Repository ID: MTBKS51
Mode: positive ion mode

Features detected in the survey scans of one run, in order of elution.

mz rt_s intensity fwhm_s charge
621.572 1022 1.4e2 10 -
630.563 1022 1.4e2 6 -
591.536 1022 1.2e2 5 -
521.454 1022 1.2e2 6 -
649.610 1022 1.1e2 20 -
366.312 1022 1.0e2 8 -
569.436 1022 1.0e2 10 -
790.556 1022 9.2e1 3 -
667.564 1022 8.5e1 6 -
545.460 1022 8.5e1 4 -
489.320 1022 7.9e1 5 -
713.586 1022 7.8e1 5 -
663.618 1022 7.3e1 6 -
651.522 1022 6.9e1 6 -
424.349 1022 1.4e2 4 -
455.381 1022 1.2e2 6 -
700.530 1022 1.1e2 4 -
659.501 1022 1.1e2 5 -
478.417 1022 1.0e2 5 -
696.590 1022 1.0e2 6 -
489.390 1022 1.0e2 3 -
669.552 1022 9.0e1 16 -
555.430 1022 8.2e1 5 -
688.644 1022 8.0e1 11 -
488.392 1022 8.0e1 14 -
704.665 1022 7.5e1 3 -
514.409 1022 6.7e1 3 -
968.577 1022 6.2e1 5 -
417.306 1022 6.2e1 6 -
352.299 1022 6.1e1 3 -
426.385 1022 5.4e1 6 -
541.530 1022 5.3e1 8 -
427.378 1022 4.2e1 4 -
512.492 1023 1.4e2 15 -
558.474 1023 1.2e2 5 -
657.538 1023 1.2e2 13 -
668.580 1023 1.2e2 2 -
449.364 1023 1.1e2 29 -
760.187 1023 1.0e2 12 -
655.536 1023 9.5e1 5 -
450.383 1023 9.4e1 38 -
671.538 1023 9.1e1 3 -
788.587 1023 6.9e1 3 1
688.505 1023 6.7e1 5 -
509.356 1023 6.3e1 4 -
733.512 1023 5.8e1 6 -
770.643 1023 5.7e1 5 -
899.725 1023 4.9e1 11 -
434.354 1023 4.4e1 9 -
533.453 1023 1.3e2 7 -
441.343 1023 1.2e2 8 -
465.391 1023 1.2e2 28 -
393.304 1023 1.2e2 16 -
531.435 1023 1.1e2 3 -
568.446 1023 9.9e1 9 -
476.398 1023 9.9e1 7 -
511.480 1023 8.5e1 16 -
928.522 1023 8.4e1 7 -
697.574 1023 8.2e1 7 -
435.350 1023 6.9e1 12 -
492.424 1024 1.2e2 4 -
505.417 1024 1.1e2 4 -
699.565 1024 1.1e2 4 -
497.460 1024 9.1e1 10 -
462.376 1024 9.0e1 11 -
597.586 1024 8.2e1 7 -
556.554 1024 6.6e1 17 -
684.569 1024 1.4e2 7 -
698.572 1024 1.3e2 5 -
366.309 1024 1.2e2 14 -
463.374 1024 1.1e2 12 -
685.558 1024 1.0e2 8 -
639.515 1024 9.1e1 3 -
407.323 1024 8.7e1 7 -
555.424 1024 7.6e1 5 -
397.328 1024 7.2e1 3 -
700.639 1024 6.2e1 5 -
527.519 1024 6.1e1 17 -
933.484 1024 5.9e1 4 -
772.207 1024 5.8e1 5 -
431.322 1024 4.8e1 5 -
653.648 1024 4.7e1 9 -
547.465 1025 1.3e2 16 -
619.562 1025 1.2e2 20 -
505.423 1025 1.2e2 15 -
543.431 1025 1.2e2 5 -
447.344 1025 8.8e1 12 -
381.308 1025 8.6e1 6 -
102.089 1025 8.0e1 14 -
689.638 1025 7.4e1 8 -
422.356 1025 7.0e1 12 -
426.376 1025 6.3e1 6 -
553.415 1025 6.0e1 5 -
761.189 1025 5.3e1 14 -
322.287 1025 5.0e1 15 -
195.119 1025 3.3e1 3 -
660.610 1025 1.3e2 6 1
452.394 1025 1.3e2 3 -
603.527 1025 1.2e2 2 -
491.407 1025 1.1e2 22 -
490.417 1025 1.0e2 6 -
415.288 1025 1.0e2 32 -
481.424 1025 9.9e1 10 -
484.469 1025 6.3e1 3 -
570.575 1025 6.1e1 13 -
810.679 1025 5.6e1 4 -
537.152 1025 5.3e1 7 -
457.329 1025 5.1e1 5 -
518.445 1026 1.3e2 13 -
504.423 1026 1.3e2 7 -
668.584 1026 1.1e2 5 -
575.503 1026 1.1e2 15 -
478.408 1026 1.1e2 5 -
599.492 1026 1.1e2 5 -
393.304 1026 1.1e2 34 -
450.388 1026 1.0e2 7 -
616.445 1026 1.0e2 17 -
516.422 1026 9.7e1 8 -
583.569 1026 8.8e1 18 -
502.407 1026 8.2e1 4 -
429.307 1026 8.2e1 3 -
582.461 1026 6.3e1 4 -
402.284 1026 5.1e1 10 -
834.574 1026 4.3e1 5 -
251.180 1026 3.7e1 4 -
633.573 1026 1.3e2 4 -
495.440 1026 1.3e2 11 -
525.491 1026 1.2e2 18 -
479.407 1026 1.1e2 14 -
559.462 1026 1.1e2 7 -
527.408 1026 1.0e2 7 -
682.576 1026 1.0e2 6 -
501.388 1026 9.5e1 22 -
704.663 1026 8.3e1 4 -
486.382 1026 7.4e1 6 -
403.293 1026 7.4e1 17 -
354.279 1026 5.8e1 10 -
368.297 1026 5.3e1 8 -
458.353 1026 4.6e1 4 -
528.527 1026 4.5e1 4 -
690.643 1027 1.2e2 4 -
477.396 1027 1.1e2 30 -
700.541 1027 1.1e2 4 -
425.359 1027 9.9e1 6 -
511.470 1027 9.6e1 3 -
611.496 1027 7.5e1 3 -
420.332 1027 7.1e1 6 -
716.511 1027 6.1e1 5 -
406.324 1027 5.8e1 5 -
456.429 1027 5.2e1 12 -
673.555 1027 1.1e2 5 -
473.348 1027 1.1e2 4 -
380.311 1027 9.3e1 7 -
436.369 1027 8.0e1 39 -
569.553 1027 7.9e1 12 -
371.275 1027 7.1e1 4 -
514.507 1027 4.8e1 8 -
791.553 1027 4.8e1 4 -
215.121 1027 4.4e1 10 -
678.626 1028 1.4e2 3 -
459.332 1028 1.2e2 13 -
499.380 1028 1.0e2 23 -
217.102 1028 8.0e1 6 -
683.550 1028 7.9e1 3 -
651.629 1028 7.8e1 6 -
411.342 1028 7.8e1 13 -
717.536 1028 6.4e1 10 -
369.310 1028 4.5e1 6 -
182.187 1028 4.2e1 4 -
830.638 1028 3.8e1 7 -
512.397 1028 1.4e2 27 -
561.484 1028 1.4e2 19 -
630.565 1028 1.3e2 5 -
543.426 1028 1.2e2 12 -
515.404 1028 1.1e2 21 -
665.619 1028 7.9e1 5 -
661.474 1028 6.3e1 4 -
460.355 1028 6.1e1 3 -
367.302 1028 5.7e1 15 -
530.433 1029 1.4e2 50 -
519.437 1029 1.3e2 17 -
598.498 1029 1.3e2 4 -
581.548 1029 1.2e2 8 -
503.404 1029 1.1e2 7 -
647.594 1029 1.0e2 14 -
746.531 1029 9.6e1 6 -
540.418 1029 8.5e1 8 -
420.324 1029 7.4e1 6 -
659.592 1029 7.3e1 6 -
689.514 1029 6.7e1 5 -
898.735 1029 6.6e1 7 -
639.642 1029 4.8e1 7 -
492.424 1029 1.3e2 5 -
539.505 1029 1.2e2 28 -
603.532 1029 1.2e2 5 -
516.426 1029 1.2e2 19 -
478.415 1029 1.2e2 3 -
672.599 1029 1.1e2 8 -
463.381 1029 1.1e2 37 -
659.481 1029 1.0e2 6 -
712.581 1029 9.8e1 3 -
686.616 1029 9.4e1 8 -
435.352 1029 7.5e1 5 -
422.357 1029 7.1e1 8 -
710.640 1029 6.6e1 4 -
716.657 1029 5.6e1 4 -
458.345 1029 5.1e1 5 -
418.313 1029 3.9e1 9 -
633.563 1030 1.4e2 3 -
441.351 1030 1.3e2 5 -
461.365 1030 1.1e2 19 -
643.549 1030 1.0e2 10 -
699.571 1030 1.0e2 8 -
471.346 1030 8.9e1 11 -
555.536 1030 6.8e1 15 -
610.157 1030 6.6e1 4 -
433.334 1030 5.0e1 7 -
349.278 1030 4.6e1 5 -
589.504 1030 1.3e2 7 -
649.588 1030 1.1e2 5 -
464.398 1030 1.0e2 27 -
408.342 1030 8.7e1 31 -
380.317 1030 8.1e1 2 -
788.579 1030 7.5e1 14 -
514.519 1030 5.7e1 11 -
493.424 1031 1.4e2 24 -
424.354 1031 1.3e2 5 -
766.538 1031 1.3e2 6 -
680.454 1031 1.1e2 7 -
455.371 1031 1.1e2 3 -
747.508 1031 1.1e2 3 -
545.448 1031 1.1e2 23 -
637.616 1031 9.0e1 4 -
405.304 1031 8.4e1 28 -
447.336 1031 8.3e1 5 -
644.472 1031 8.1e1 6 -
533.347 1031 7.2e1 8 -
707.465 1031 5.8e1 8 -
674.486 1031 5.3e1 7 -
660.456 1031 5.2e1 7 -
810.680 1031 3.8e1 4 -
685.409 1031 8.6e1 6 -
687.602 1031 8.4e1 7 -
420.318 1031 7.9e1 7 -
790.564 1031 7.5e1 9 -
736.513 1031 6.8e1 7 -
760.193 1031 4.4e1 4 -
557.436 1032 1.3e2 34 -
664.625 1032 1.3e2 6 -
490.408 1032 1.1e2 15 -
731.474 1032 1.1e2 4 -
746.536 1032 9.0e1 8 -
663.628 1032 7.8e1 5 -
727.584 1032 7.8e1 6 -
555.548 1032 6.4e1 17 -
525.393 1032 5.4e1 4 -
584.472 1032 1.2e2 8 -
514.410 1032 8.0e1 7 -
383.326 1032 6.9e1 7 -
732.489 1032 6.5e1 5 -
745.547 1032 6.0e1 4 -
584.460 1033 1.1e2 6 -
671.556 1033 1.0e2 8 -
597.473 1033 9.0e1 4 -
541.412 1033 7.1e1 8 -
412.367 1033 4.7e1 4 -
611.167 1033 4.4e1 6 -
103.957 1033 4.3e1 6 -
358.252 1033 3.9e1 11 -
699.558 1033 1.2e2 4 -
273.161 1033 1.2e2 20 -
423.335 1033 1.0e2 18 -
655.538 1033 1.0e2 4 -
380.317 1033 9.7e1 33 -
467.408 1033 9.7e1 7 -
627.516 1033 9.7e1 7 -
429.302 1033 9.6e1 25 -
407.320 1033 9.3e1 17 -
597.586 1033 8.2e1 5 -
474.375 1033 7.9e1 31 -
688.497 1033 7.2e1 5 -
471.353 1033 6.5e1 7 -
720.695 1033 5.5e1 4 -
739.591 1033 4.5e1 5 -
537.145 1033 3.7e1 5 -
452.392 1034 1.3e2 21 -
563.497 1034 1.3e2 4 -
621.568 1034 1.3e2 5 -
640.542 1034 1.3e2 6 -
504.427 1034 1.2e2 4 -
481.421 1034 1.1e2 4 -
654.553 1034 1.1e2 3 -
502.414 1034 8.9e1 6 -
668.562 1034 8.6e1 5 -
583.573 1034 7.6e1 6 -
533.338 1034 7.4e1 5 -
716.514 1034 6.0e1 5 -
870.667 1034 4.3e1 5 -
442.419 1034 4.2e1 5 -
195.119 1034 3.9e1 14 -
535.473 1035 1.4e2 4 -
609.583 1035 1.3e2 11 -
517.419 1035 1.1e2 4 -
703.523 1035 9.6e1 3 -
394.326 1035 8.9e1 28 -
462.377 1035 8.5e1 6 -
498.480 1035 8.0e1 9 -
381.312 1035 6.6e1 5 -
539.403 1035 5.0e1 5 -
514.503 1035 4.5e1 4 -
899.738 1035 4.4e1 4 -
631.538 1035 1.3e2 4 -
684.573 1035 1.3e2 8 -
674.618 1035 1.3e2 23 -
633.576 1035 1.2e2 3 -
599.492 1035 1.1e2 11 -
619.567 1035 1.1e2 7 -
568.445 1035 8.5e1 9 -
447.343 1035 8.4e1 6 -
651.630 1035 7.7e1 3 -
619.439 1035 6.9e1 6 -
689.634 1035 6.6e1 4 -
665.644 1035 5.8e1 5 -
609.478 1035 5.6e1 4 -
182.187 1035 5.2e1 11 -
561.391 1035 4.7e1 2 -
456.437 1035 4.5e1 4 -
547.469 1036 1.4e2 14 -
567.536 1036 1.2e2 8 -
395.324 1036 9.2e1 44 -
448.369 1036 7.3e1 22 -
704.672 1036 7.0e1 4 -
402.276 1036 5.6e1 12 -
403.290 1036 4.8e1 5 -
331.195 1036 4.4e1 5 -
556.437 1036 1.4e2 3 -
626.537 1036 1.3e2 11 -
557.444 1036 1.2e2 14 -
657.548 1036 1.1e2 8 -
491.411 1036 1.1e2 7 -
273.158 1036 1.1e2 11 -
476.393 1036 1.1e2 16 -
450.387 1036 8.9e1 4 -
313.227 1036 7.9e1 18 -
617.431 1036 5.8e1 5 -
542.536 1036 5.1e1 5 -
513.495 1036 4.9e1 7 -
796.673 1036 4.0e1 5 -
660.613 1037 1.3e2 6 -
525.483 1037 1.2e2 4 -
467.408 1037 1.1e2 9 -
667.549 1037 7.6e1 6 -
701.194 1037 6.2e1 6 -
584.588 1037 5.7e1 15 -
644.461 1037 5.1e1 4 -
759.181 1037 3.6e1 4 -
613.500 1037 1.2e2 10 -
643.532 1037 1.1e2 8 -
473.346 1037 1.1e2 6 -
677.624 1037 7.2e1 5 -
790.560 1037 6.8e1 8 -
610.160 1037 6.6e1 4 -
702.187 1037 4.2e1 4 -
527.411 1038 1.3e2 11 -
558.467 1038 1.3e2 19 -
670.565 1038 1.3e2 12 -
595.572 1038 1.2e2 12 -
447.348 1038 9.8e1 4 -
435.353 1038 6.0e1 7 -
544.448 1039 1.2e2 7 -
649.589 1039 1.2e2 5 -
587.487 1039 1.1e2 7 -
700.185 1039 1.1e2 9 -
495.441 1039 1.0e2 5 -
635.599 1039 1.0e2 7 -
688.639 1039 1.0e2 3 -
651.621 1039 8.8e1 3 -
730.640 1039 8.1e1 4 -
421.336 1039 7.8e1 16 -
497.461 1039 7.1e1 3 -
556.545 1039 6.6e1 5 -
898.718 1039 6.3e1 7 -
383.320 1039 4.8e1 3 -
639.631 1039 4.7e1 8 -
444.334 1039 4.6e1 6 -
702.199 1039 4.0e1 6 -
103.956 1039 3.4e1 3 -
678.644 1039 1.1e2 9 -
567.531 1039 1.1e2 3 -
690.648 1039 9.5e1 13 -
703.517 1039 9.2e1 9 -
415.284 1039 8.9e1 15 -
949.691 1039 4.6e1 4 -
831.613 1039 3.7e1 3 -
415.292 1040 8.9e1 4 -
652.644 1040 8.9e1 3 -
481.422 1040 8.6e1 3 -
953.652 1040 6.5e1 5 -
747.547 1040 6.3e1 4 -
505.417 1040 1.3e2 10 -
